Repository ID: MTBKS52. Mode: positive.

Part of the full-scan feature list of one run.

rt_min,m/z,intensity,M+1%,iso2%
5.92,515.246,1.0e1,-,-
5.92,831.250,8.8e0,-,-
5.93,1304.451,8.1e0,-,-
5.94,1292.155,8.1e0,-,-
5.94,358.142,5.1e1,-,-
5.99,143.964,8.7e0,-,-
6.00,805.212,4.5e1,-,-
6.00,102.015,1.4e1,-,-
6.00,100.010,7.1e0,-,-
6.02,158.004,3.0e1,-,-
6.03,982.947,1.2e1,-,-
6.04,156.967,1.0e1,-,-
6.04,182.984,9.1e0,-,-
6.05,1707.984,1.0e1,-,-
6.05,130.006,1.8e1,-,-
6.05,1310.379,1.0e1,-,-
6.06,112.014,2.7e1,-,-
6.06,470.111,1.1e1,-,-
6.06,114.974,8.3e0,-,-
6.07,727.184,4.6e1,-,-
6.07,142.959,8.1e0,-,-
6.09,110.020,2.2e1,-,-
6.10,149.954,9.1e0,-,-
6.11,114.970,1.6e1,-,-
6.11,182.975,1.5e1,-,-
6.13,102.011,1.3e1,-,-
6.14,629.133,3.3e1,-,-
6.14,158.005,2.8e1,-,-
6.14,139.989,1.1e1,-,-
6.14,331.077,9.1e0,-,-
6.16,817.233,7.1e0,-,-
6.17,689.202,5.4e1,-,-
6.18,671.190,3.4e1,35,-
6.19,143.962,1.3e1,-,-
6.21,145.930,1.3e1,-,-
6.21,159.962,1.1e1,-,-
6.22,719.209,9.1e0,-,-
6.22,141.960,5.8e1,-,-
6.22,478.140,1.6e1,-,-
6.22,137.984,9.1e0,-,-
6.22,111.518,9.1e0,-,-
6.23,171.995,1.5e1,-,-
6.24,184.986,1.0e1,-,-
6.25,112.514,8.1e0,-,-
6.27,114.969,9.1e0,-,-
6.27,111.983,2.5e1,-,-
6.28,130.007,1.9e1,-,-
6.29,186.956,3.8e1,-,-
6.30,145.935,1.7e1,-,-
6.30,112.961,1.5e1,-,-
6.30,102.090,9.1e0,-,-
6.32,714.285,5.2e1,-,-
6.32,115.966,1.9e1,-,-
6.32,139.984,1.4e1,-,-
6.33,158.003,3.6e1,-,-
6.33,156.965,1.3e1,-,-
6.34,257.222,3.5e1,-,-
6.35,670.186,7.1e0,-,-
6.37,143.958,1.5e1,-,-
6.39,126.960,9.1e0,-,-
6.41,102.091,1.3e1,-,-
6.42,111.517,1.0e1,-,-
6.43,145.933,1.7e1,-,-
6.44,100.507,1.6e1,-,-
6.45,111.978,2.7e1,-,-
6.46,115.968,1.4e1,-,-
6.46,171.989,1.2e1,-,-
6.47,241.881,1.5e1,-,-
6.49,154.993,2.5e1,-,-
6.49,419.095,2.6e1,-,-
6.49,159.961,1.6e1,-,-
6.54,115.964,1.8e1,-,-
6.54,149.956,1.1e1,-,-
6.54,143.958,1.0e1,-,-
6.54,894.148,1.1e1,-,-
6.55,145.932,1.8e1,-,-
6.55,117.960,9.1e0,-,-
6.56,102.013,1.7e1,-,-
6.56,102.092,1.4e1,-,-
6.56,201.009,7.4e0,-,-
6.57,130.012,1.7e1,-,-
6.58,139.990,1.4e1,-,-
6.61,801.287,3.5e1,-,-
6.61,130.007,1.9e1,-,-
6.63,729.368,2.9e1,-,-
6.63,145.927,1.7e1,-,-
6.64,128.952,5.8e1,-,-
6.64,549.298,5.4e1,-,-
6.64,154.988,2.1e1,-,-
6.64,111.519,1.1e1,-,-
6.65,111.985,3.4e1,-,-
6.65,102.088,9.1e0,-,-
6.66,130.969,5.6e1,-,-
6.67,186.959,4.2e1,-,-
6.67,143.032,8.7e0,-,-
6.70,171.997,1.3e1,-,-
6.71,158.004,2.9e1,-,-
6.71,241.886,1.2e1,-,-
6.72,199.994,7.5e0,-,-
6.75,114.972,1.4e1,-,-
6.75,201.011,7.6e0,-,-
6.80,112.013,3.0e1,-,-
6.81,115.967,2.1e1,-,-
6.82,139.983,1.4e1,-,-
6.83,156.964,1.1e1,-,-
6.84,117.960,9.0e0,-,-
6.85,171.993,1.4e1,-,-
6.86,186.958,4.8e1,-,-
6.87,154.992,1.6e1,-,-
6.88,143.038,1.2e1,-,-
6.90,186.955,4.6e1,-,-
6.91,331.076,7.1e0,-,-
6.92,126.969,7.3e0,-,-
6.95,821.240,8.1e0,-,-
6.98,149.951,9.1e0,-,-
6.98,112.520,9.1e0,-,-
6.99,130.010,1.8e1,-,-
7.00,158.004,3.1e1,-,-
7.00,111.984,2.5e1,-,-
7.01,186.954,4.2e1,-,-
7.01,102.015,1.2e1,-,-
7.01,117.934,1.0e1,-,-
7.02,141.960,5.8e1,-,-
7.04,497.144,2.2e1,-,-
7.04,112.016,3.8e1,-,-
7.04,111.520,7.5e0,-,-
7.06,115.965,2.1e1,-,-
7.07,158.001,3.1e1,-,-
7.07,154.999,1.8e1,-,-
7.08,117.930,9.3e0,-,-
7.09,158.005,2.6e1,-,-
7.09,100.509,1.5e1,-,-
7.09,111.523,1.1e1,-,-
7.09,258.888,8.1e0,-,-
7.10,186.958,4.2e1,-,-
7.10,130.007,1.6e1,-,-
7.12,112.517,1.0e1,-,-
7.14,712.209,2.5e1,-,-
7.15,381.165,9.2e0,-,-
7.15,149.133,5.9e1,-,-
7.15,257.192,4.1e1,-,-
7.15,177.129,3.7e1,-,-
7.15,679.436,2.7e1,-,-
7.15,682.405,2.0e1,-,-
7.15,375.288,1.9e1,-,-
7.15,107.086,1.0e1,-,-
7.16,301.070,4.3e1,-,-
7.16,159.117,3.5e1,-,-
7.16,603.413,1.4e1,-,-
7.16,102.013,1.1e1,-,-
7.17,360.273,4.2e1,-,-
7.17,213.150,2.9e1,-,-
7.17,196.147,2.8e1,-,-
7.17,135.117,2.5e1,-,-
7.18,374.284,5.3e1,-,-
7.18,385.152,4.8e1,-,-
7.18,235.171,2.9e1,-,-
7.18,196.141,2.5e1,-,-
7.18,1092.498,1.3e1,-,-
7.18,100.505,1.2e1,-,-
7.18,121.100,1.0e1,-,-
7.18,114.971,1.0e1,-,-
7.21,159.962,1.3e1,-,-
7.21,130.006,1.1e1,-,-
7.22,497.141,2.5e1,-,-
7.24,115.965,1.7e1,-,-
7.24,171.995,1.0e1,-,-
7.25,139.989,1.9e1,-,-
7.25,100.509,1.8e1,-,-
7.26,201.007,7.1e0,-,-
7.26,186.954,3.8e1,-,-
7.27,112.963,1.3e1,-,-
7.28,158.002,2.4e1,-,-
7.28,236.941,7.1e0,-,-
7.31,186.960,4.7e1,-,-
7.31,528.154,3.0e1,-,-
7.32,528.162,2.7e1,-,-
7.33,141.962,4.9e1,-,-
7.34,127.970,8.1e0,-,-
7.35,241.882,1.2e1,-,-
7.35,102.087,9.8e0,-,-
7.37,112.016,4.0e1,-,-
7.37,169.976,1.3e1,-,-
7.38,159.968,1.2e1,-,-
7.39,142.966,8.1e0,-,-
7.40,102.095,9.1e0,-,-
7.41,139.986,2.1e1,-,-
7.42,111.984,2.7e1,-,-
7.42,154.995,2.5e1,-,-
7.42,156.977,1.9e1,-,-
7.44,130.010,1.8e1,-,-
7.44,117.957,9.1e0,-,-
7.47,111.519,1.4e1,-,-
7.47,102.090,1.1e1,-,-
7.48,158.006,2.6e1,-,-
7.48,114.967,1.2e1,-,-
7.48,143.961,1.0e1,-,-
7.48,201.007,8.1e0,-,-
7.48,131.969,7.5e0,-,-
7.49,130.006,1.8e1,-,-
7.50,114.973,1.0e1,-,-
7.50,143.042,8.2e0,-,-
7.52,110.019,2.6e1,-,-
7.52,159.967,1.3e1,-,-
7.53,169.979,1.7e1,-,-
7.53,111.517,9.1e0,-,-
7.53,117.934,8.1e0,-,-
7.54,258.892,1.2e1,-,-
7.55,102.012,1.1e1,-,-
7.56,147.112,1.4e1,-,-
7.57,112.957,1.8e1,-,-
7.57,115.962,1.5e1,-,-
7.57,612.284,1.3e1,-,-
7.58,716.396,4.7e1,-,-
7.58,167.145,2.1e1,-,-
7.58,348.282,2.0e1,-,-
7.58,150.139,1.2e1,-,-
7.58,196.144,2.8e1,-,-
7.59,159.116,3.6e1,-,-
7.59,369.193,2.5e1,-,-
7.59,683.477,1.9e1,-,-
7.59,251.071,1.1e1,-,-
7.59,169.975,1.1e1,-,-
7.59,131.084,9.1e0,-,-
7.60,507.365,3.0e1,-,-
7.61,267.074,3.3e1,-,-
7.61,1098.544,1.6e1,-,-
7.62,685.436,4.4e1,-,-
7.62,267.070,4.1e1,-,-
7.62,177.128,3.9e1,-,-
7.62,213.147,3.8e1,-,-
7.62,111.521,1.2e1,-,-
7.63,354.234,4.1e1,-,-
7.63,135.116,2.6e1,-,-
7.63,712.386,2.1e1,-,-
7.63,308.096,2.0e1,-,-
7.63,389.159,2.0e1,-,-
7.63,151.112,8.8e0,-,-
7.63,111.082,8.1e0,-,-
7.64,376.305,4.4e1,-,-
7.64,167.141,1.3e1,-,-
7.64,160.122,7.1e0,-,-
7.67,110.018,1.9e1,-,-
7.68,111.983,2.5e1,-,-
7.69,179.142,4.1e1,-,-
7.69,130.007,1.7e1,-,-
7.72,141.960,5.3e1,-,-
7.72,186.959,5.0e1,-,-
7.72,143.048,8.1e0,-,-
7.73,161.132,2.6e1,-,-
7.73,139.986,1.5e1,-,-
7.74,130.003,1.0e1,-,-
7.74,102.093,9.1e0,-,-
7.75,117.965,9.0e0,-,-
7.76,145.926,1.2e1,-,-
7.76,258.890,9.1e0,-,-
7.79,169.982,1.6e1,-,-
7.80,128.952,5.7e1,-,-
7.80,112.519,8.1e0,-,-
7.80,186.956,4.6e1,-,-
7.80,114.968,9.2e0,-,-
7.81,115.965,2.1e1,-,-
7.81,143.042,9.1e0,-,-
7.83,303.879,8.1e0,-,-
7.84,117.936,9.1e0,-,-
7.85,111.521,1.1e1,-,-
7.86,144.979,8.1e0,-,-
7.87,149.955,9.1e0,-,-
7.88,112.956,1.6e1,-,-
7.89,113.014,8.1e0,-,-
7.90,159.968,1.1e1,-,-
7.91,182.978,1.6e1,-,-
7.92,186.958,4.6e1,-,-
7.92,257.226,1.9e1,-,-
7.92,145.933,1.7e1,-,-
7.92,301.250,1.6e1,-,-
7.92,258.891,1.4e1,-,-
7.92,680.246,1.0e1,-,-
7.93,236.941,1.1e1,-,-
7.93,566.312,1.1e1,-,-
7.93,607.290,9.1e0,-,-
7.94,549.298,4.9e1,-,-
7.95,110.018,2.6e1,-,-
7.95,130.009,2.0e1,-,-
7.96,145.926,1.4e1,-,-
7.97,116.975,7.6e0,-,-
7.98,154.996,2.3e1,-,-
7.99,182.985,1.4e1,-,-
8.01,141.959,5.4e1,-,-
8.01,241.881,1.8e1,-,-
8.01,171.991,1.2e1,-,-
8.02,111.519,1.7e1,-,-
8.02,145.930,1.6e1,-,-
8.03,128.952,5.6e1,-,-
8.05,139.989,1.9e1,-,-
8.06,112.016,4.5e1,-,-
8.06,303.872,1.1e1,-,-
8.06,110.523,8.1e0,-,-
8.07,158.005,3.1e1,-,-
8.07,393.097,2.3e1,-,-
8.07,143.960,1.5e1,-,-
8.07,102.011,1.3e1,-,-
8.07,149.951,9.1e0,-,-
8.08,127.040,9.1e0,-,-
8.09,169.982,2.1e1,-,-
8.09,182.980,1.9e1,-,-
8.09,506.224,1.4e1,-,-
8.10,184.980,1.4e1,-,-
8.10,143.042,8.1e0,-,-
8.11,545.216,1.2e1,-,-
8.12,540.260,1.2e1,-,-
8.13,505.225,3.1e1,-,-
8.13,111.984,2.5e1,-,-
8.13,241.886,1.3e1,-,-
8.14,114.968,1.2e1,-,-
8.15,169.980,1.8e1,-,-
8.15,154.999,1.3e1,-,-
8.16,141.959,5.6e1,-,-
8.16,171.992,1.4e1,-,-
8.17,144.989,8.2e0,-,-
8.17,149.024,8.1e0,-,-
8.18,186.957,4.7e1,-,-
8.19,130.013,1.7e1,-,-
8.19,100.507,2.2e1,-,-
8.19,193.156,7.1e0,-,-
8.20,110.018,2.2e1,-,-
8.20,102.014,1.2e1,-,-
8.21,141.000,8.0e0,-,-
8.22,143.963,1.3e1,-,-
8.22,303.873,1.1e1,-,-
8.24,158.002,3.0e1,-,-
8.24,258.894,1.1e1,-,-
8.26,184.991,1.4e1,-,-
8.27,102.087,7.3e0,-,-
8.28,115.963,1.9e1,-,-
8.28,145.929,1.2e1,-,-
8.30,137.985,1.2e1,-,-
8.30,102.013,8.8e0,-,-
8.30,139.989,2.1e1,-,-
8.30,100.010,7.1e0,-,-
8.31,228.193,4.5e1,-,-
8.32,115.966,1.8e1,-,-
8.32,159.967,1.5e1,-,-
8.32,114.972,1.3e1,-,-
8.32,110.518,9.1e0,-,-
8.33,141.962,4.9e1,-,-
8.33,111.984,2.4e1,-,-
8.33,100.507,2.0e1,-,-
8.34,228.198,5.5e1,-,-
8.35,111.520,2.1e1,-,-
8.35,182.961,8.7e0,-,-
8.36,102.018,1.5e1,-,-
8.37,175.148,8.0e0,-,-
8.38,143.038,7.7e0,-,-
8.39,165.989,1.0e1,-,-
8.39,100.019,8.1e0,-,-
8.40,141.958,4.8e1,-,-
8.40,113.013,1.4e1,-,-
8.41,154.991,2.2e1,-,-
8.41,145.935,1.6e1,-,-
8.42,126.954,9.1e0,-,-
8.43,102.010,1.1e1,-,-
8.45,159.967,1.4e1,-,-
8.45,199.992,1.0e1,-,-
8.45,176.973,9.1e0,-,-
8.46,115.963,2.0e1,-,-
8.46,140.997,1.1e1,-,-
8.47,102.093,1.0e1,-,-
8.47,137.992,8.1e0,-,-
8.48,111.985,2.6e1,-,-
8.49,114.972,1.3e1,-,-
8.52,258.884,1.0e1,-,-
8.53,112.514,1.1e1,-,-
8.54,169.974,2.3e1,-,-
8.55,110.016,2.8e1,-,-
8.55,139.985,2.4e1,-,-
8.56,158.006,3.6e1,-,-
8.57,115.966,2.1e1,-,-
8.57,186.957,5.1e1,-,-
8.58,139.990,1.6e1,-,-
8.59,159.965,1.8e1,-,-
8.59,184.982,1.3e1,-,-
8.60,100.009,1.0e1,-,-
8.61,130.969,5.7e1,-,-
8.61,171.993,1.8e1,-,-
8.62,111.981,2.5e1,-,-
8.63,158.001,2.9e1,-,-
8.64,186.961,4.2e1,-,-
8.64,117.931,7.3e0,-,-
8.67,154.990,1.7e1,-,-
8.68,111.986,2.3e1,-,-
8.70,265.101,8.1e0,-,-
8.71,143.962,1.6e1,-,-
8.73,113.016,1.0e1,-,-
8.74,169.982,1.7e1,-,-
8.74,102.092,9.1e0,-,-
8.76,153.983,9.1e0,-,-
8.77,241.883,1.7e1,-,-
8.77,171.994,1.1e1,-,-
8.78,158.003,2.7e1,-,-
